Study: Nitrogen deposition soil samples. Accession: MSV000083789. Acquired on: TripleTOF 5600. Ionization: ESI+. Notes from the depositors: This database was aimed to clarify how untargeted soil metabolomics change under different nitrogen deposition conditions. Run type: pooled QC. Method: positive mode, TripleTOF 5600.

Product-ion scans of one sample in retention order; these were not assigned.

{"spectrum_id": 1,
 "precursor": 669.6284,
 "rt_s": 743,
 "mz": [386.3402,669.6223,403.3640,105.0694],
 "height": [9999,6122,3620,1395]}

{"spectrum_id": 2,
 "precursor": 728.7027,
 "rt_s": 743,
 "mz": [669.6258,386.3412,403.3677,105.0695,665.5991,683.6233,647.6376,683.6571],
 "height": [9999,8461,3884,457,355,287,279,239]}

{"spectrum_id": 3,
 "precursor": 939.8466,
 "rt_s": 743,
 "mz": [665.5919,939.8348,386.3463,384.3259,401.3589,683.6088,921.8761,921.8466,665.5497,358.3137,921.8165,105.0701,639.5908],
 "height": [9999,4589,2590,2301,2207,1236,909,900,469,374,360,304,201]}

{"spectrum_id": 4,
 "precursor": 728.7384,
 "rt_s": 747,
 "mz": [669.6264,386.3407,403.3672,665.5990,647.6409,105.0697,683.6423,384.3249],
 "height": [9999,8183,3603,556,461,455,355,234]}

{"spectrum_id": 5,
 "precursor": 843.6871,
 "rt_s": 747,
 "mz": [649.6559,195.0360,843.6962,386.3423,383.3983,723.6112,723.5679,723.5859,664.6268,366.3683,116.9673,142.1587,100.1119],
 "height": [9999,2898,2129,1776,1578,1379,591,493,378,327,304,233,220]}

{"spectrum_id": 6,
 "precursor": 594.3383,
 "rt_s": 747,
 "mz": [594.3452,311.3136,310.3147,60.0813,311.3294,367.2439],
 "height": [9999,3947,3283,2312,1974,715]}

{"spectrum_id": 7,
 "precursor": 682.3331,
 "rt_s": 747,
 "mz": [646.6317,664.6445,382.3886,381.3840,645.6393,365.3624,364.3593,100.1134,682.3251],
 "height": [9999,2566,2306,1732,732,483,482,331,324]}

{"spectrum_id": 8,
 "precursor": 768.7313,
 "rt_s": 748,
 "mz": [386.3438,768.7205,669.6340,387.3445,100.1127,105.0689,669.5959,403.3704,385.3304,403.3576,122.0929,384.3254],
 "height": [9999,3728,1792,1515,672,668,533,489,332,299,248,220]}

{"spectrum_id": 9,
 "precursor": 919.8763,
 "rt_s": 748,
 "mz": [919.8734,645.6454,645.6179,663.6183,381.3878,663.6456,901.8491,901.8898,386.3464,364.3601,619.6227,646.6046,619.6069,364.3440],
 "height": [9999,2693,2467,1330,950,783,730,730,716,696,680,464,454,116]}

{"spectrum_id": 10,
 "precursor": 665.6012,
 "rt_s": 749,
 "mz": [647.6449,383.3991,381.3806,364.3536,384.3241,366.3741,100.1127,355.2960,648.6447],
 "height": [9999,2651,1682,722,698,651,525,267,250]}

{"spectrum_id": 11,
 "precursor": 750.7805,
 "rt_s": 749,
 "mz": [651.6641,102.1284,383.4082,649.6650,383.3851,649.6542,750.7823,105.0743,135.1223,100.1097,73.0270],
 "height": [9999,4978,4545,3698,3408,2219,795,595,337,290,248]}

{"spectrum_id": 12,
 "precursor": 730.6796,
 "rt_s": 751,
 "mz": [667.6109,685.6234,707.6046,386.3407,730.6828,384.3296,401.3530,403.3678,695.6404,694.6284,355.3072,713.6658,385.3307,414.3680,105.0695,388.3528,429.3978,671.6080],
 "height": [9999,3762,3037,3020,2220,2099,1692,1543,843,663,557,549,347,331,270,250,225,206]}
